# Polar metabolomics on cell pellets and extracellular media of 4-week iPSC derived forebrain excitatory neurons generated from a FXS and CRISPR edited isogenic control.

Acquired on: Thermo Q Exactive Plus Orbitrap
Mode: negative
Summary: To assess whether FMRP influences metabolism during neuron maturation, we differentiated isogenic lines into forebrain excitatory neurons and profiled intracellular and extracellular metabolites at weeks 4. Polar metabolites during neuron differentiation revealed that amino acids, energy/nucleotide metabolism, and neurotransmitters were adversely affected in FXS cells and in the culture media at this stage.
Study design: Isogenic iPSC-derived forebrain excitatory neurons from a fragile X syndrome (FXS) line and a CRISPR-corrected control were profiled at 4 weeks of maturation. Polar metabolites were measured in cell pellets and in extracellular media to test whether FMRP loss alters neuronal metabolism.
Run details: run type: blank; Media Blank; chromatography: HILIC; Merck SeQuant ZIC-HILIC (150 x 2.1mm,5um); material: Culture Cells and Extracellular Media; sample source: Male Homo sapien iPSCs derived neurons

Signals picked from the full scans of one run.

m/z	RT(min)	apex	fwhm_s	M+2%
160.062	14.76	8.9e5	9	-
98.035	14.76	8.8e5	6	-
134.071	14.76	8.8e5	14	-
115.014	14.76	8.4e5	6	-
137.046	14.76	8.3e5	7	-
96.055	14.76	8.1e5	16	-
174.078	14.76	8.0e5	14	-
100.039	14.76	8.0e5	14	-
127.050	14.76	7.9e5	7	-
149.035	14.76	7.8e5	10	-
112.039	14.76	7.8e5	32	-
135.067	14.76	7.6e5	14	-
177.041	14.76	7.5e5	13	-
200.094	14.76	7.1e5	14	-
203.093	14.76	7.1e5	14	-
142.040	14.76	7.0e5	14	-
84.019	14.76	6.9e5	6	-
161.082	14.76	6.8e5	14	-
151.062	14.76	6.8e5	14	-
104.024	14.76	6.7e5	7	-
165.077	14.76	6.6e5	14	-
79.029	14.76	6.5e5	7	-
97.003	14.76	6.5e5	7	-
141.030	14.76	6.5e5	7	-
164.082	14.76	6.3e5	17	-
196.062	14.76	6.1e5	16	-
73.016	14.76	6.1e5	7	-
176.057	14.76	6.1e5	14	-
180.077	14.76	6.0e5	14	-
153.030	14.76	6.0e5	7	-
84.008	14.76	5.9e5	7	-
168.041	14.76	5.9e5	7	-
162.078	14.76	5.8e5	14	-
94.040	14.76	5.7e5	7	-
126.030	14.76	5.6e5	10	-
165.041	14.76	5.6e5	13	-
143.035	14.76	5.5e5	16	-
199.073	14.76	5.5e5	14	-
100.003	14.76	5.4e5	7	-
123.030	14.76	5.4e5	7	-
180.041	14.76	5.1e5	7	-
146.046	14.76	4.9e5	10	-
129.030	14.76	4.4e5	7	-
174.041	14.76	4.2e5	14	-
115.050	14.76	3.9e5	26	-
182.047	14.76	3.9e5	16	-
139.014	14.76	3.8e5	9	-
112.003	14.76	3.5e5	7	-
164.057	14.76	3.4e5	9	-
126.019	14.76	3.4e5	9	-
167.057	14.76	3.3e5	30	-
153.066	14.76	3.3e5	16	-
156.041	14.76	3.2e5	9	-
209.068	14.76	3.2e5	7	-
149.082	14.76	3.2e5	16	-
187.073	14.76	3.2e5	9	-
116.034	14.76	3.1e5	17	-
218.104	14.76	3.1e5	14	-
127.014	14.76	3.0e5	14	-
72.008	14.76	3.0e5	17	-
186.041	14.76	2.8e5	16	-
207.052	14.76	2.8e5	14	-
139.061	14.76	2.7e5	7	-
96.044	14.76	2.7e5	13	-
141.066	14.76	2.7e5	33	-
106.036	14.76	2.7e5	10	-
195.052	14.76	2.7e5	13	-
201.089	14.76	2.6e5	16	-
168.077	14.76	2.4e5	14	-
166.025	14.76	2.2e5	9	-
219.052	14.76	2.1e5	14	-
192.052	14.76	2.1e5	13	-
154.025	14.76	2.1e5	23	-
170.072	14.76	2.0e5	12	-
138.019	14.76	1.9e5	24	-
208.072	14.76	1.9e5	17	-
178.025	14.76	1.8e5	10	-
103.029	14.76	1.8e5	10	-
129.045	14.76	1.6e5	16	-
243.089	14.76	1.6e5	16	-
179.046	14.76	1.4e5	10	-
221.104	14.79	2.8e5	42	-
238.085	14.79	1.9e5	9	-
227.094	14.79	1.8e5	9	-
266.116	14.79	1.6e5	16	-
260.116	14.81	1.9e5	14	-
74.992	14.88	2.9e5	14	-
170.996	14.98	1.3e5	61	-
173.957	15.00	1.7e5	67	-
117.020	15.03	4.3e5	4	-
228.089	15.03	3.6e5	4	-
225.089	15.03	2.4e5	4	-
241.084	15.03	2.3e5	3	-
255.100	15.03	2.2e5	3	-
226.073	15.03	2.1e5	3	-
244.084	15.03	1.9e5	3	-
230.068	15.03	1.9e5	4	-
243.100	15.03	1.9e5	4	-
229.084	15.03	1.9e5	4	-
232.084	15.03	1.9e5	4	-
230.105	15.03	1.8e5	4	-
240.089	15.03	1.7e5	7	-
237.089	15.03	1.7e5	3	-
242.105	15.03	1.6e5	4	-
239.105	15.03	1.4e5	3	-
227.069	15.03	1.4e5	4	-
220.084	15.05	1.6e5	4	-
152.046	15.12	1.2e6	10	-
177.077	15.12	1.2e6	12	-
150.030	15.12	1.1e6	10	-
123.019	15.12	1.1e6	6	-
144.056	15.12	1.0e6	12	-
138.030	15.12	1.0e6	6	-
139.050	15.12	9.7e5	6	-
120.019	15.12	9.4e5	6	-
214.073	15.12	9.2e5	12	-
216.089	15.12	9.2e5	6	-
166.061	15.12	9.2e5	12	-
201.078	15.12	9.1e5	12	-
198.078	15.12	8.9e5	12	-
191.057	15.12	8.6e5	6	-
178.061	15.12	8.5e5	12	-
158.046	15.12	8.5e5	6	-
96.008	15.12	8.4e5	6	-
190.073	15.12	8.4e5	12	-
173.083	15.12	8.2e5	12	-
147.030	15.12	8.1e5	6	-
188.057	15.12	8.1e5	12	-
184.062	15.12	7.7e5	6	-
140.046	15.12	7.6e5	12	-
174.067	15.12	7.5e5	6	-
151.050	15.12	7.5e5	12	-
135.030	15.12	7.5e5	12	-
205.073	15.12	7.4e5	6	-
179.057	15.12	7.1e5	10	-
108.056	15.12	7.1e5	12	-
193.072	15.12	7.0e5	6	-
158.035	15.12	6.8e5	6	-
118.004	15.12	6.8e5	4	-
228.089	15.12	6.7e5	3	-
132.019	15.12	6.6e5	6	-
176.046	15.12	6.5e5	6	-
159.030	15.12	6.5e5	6	-
135.019	15.12	6.4e5	6	-
203.057	15.12	5.8e5	6	-
177.041	15.12	5.8e5	6	-
76.003	15.12	5.6e5	9	-
200.057	15.12	5.5e5	6	-
203.093	15.12	5.5e5	6	-
210.078	15.12	5.4e5	12	-
161.082	15.12	5.4e5	12	-
183.067	15.12	5.4e5	12	-
199.062	15.12	5.4e5	12	-
89.013	15.12	5.3e5	6	-
149.035	15.12	5.3e5	12	-
160.062	15.12	5.2e5	12	-
162.030	15.12	5.2e5	6	-
185.083	15.12	5.1e5	12	-
151.062	15.12	5.1e5	10	-
165.077	15.12	5.0e5	12	-
137.046	15.12	5.0e5	10	-
115.014	15.12	4.9e5	4	-
174.078	15.12	4.9e5	12	-
196.062	15.12	4.9e5	12	-
190.062	15.12	4.8e5	6	-
104.024	15.12	4.7e5	4	-
156.056	15.12	4.7e5	12	-
135.067	15.12	4.7e5	10	-
241.084	15.12	4.6e5	3	-
119.060	15.12	4.5e5	6	-
232.084	15.12	4.5e5	3	-
100.003	15.12	4.5e5	6	-
172.051	15.12	4.4e5	12	-
109.003	15.12	4.4e5	4	-
219.088	15.12	4.4e5	6	-
212.094	15.12	4.4e5	6	-
217.073	15.12	4.3e5	12	-
176.057	15.12	4.3e5	12	-
126.030	15.12	4.2e5	6	-
169.051	15.12	4.2e5	6	-
211.073	15.12	4.2e5	6	-
162.078	15.12	4.1e5	6	-
155.035	15.12	4.1e5	6	-
97.003	15.12	4.1e5	4	-
225.089	15.12	4.0e5	3	-
189.041	15.12	4.0e5	6	-
191.093	15.12	4.0e5	12	-
185.046	15.12	4.0e5	12	-
226.073	15.12	3.9e5	3	-
143.035	15.12	3.9e5	6	-
141.030	15.12	3.9e5	9	-
180.077	15.12	3.9e5	6	-
200.094	15.12	3.8e5	13	-
123.030	15.12	3.8e5	9	-
240.089	15.12	3.8e5	3	-
165.041	15.12	3.7e5	12	-
229.084	15.12	3.7e5	3	-
244.084	15.12	3.7e5	3	-
230.105	15.12	3.7e5	3	-
213.089	15.12	3.7e5	12	-
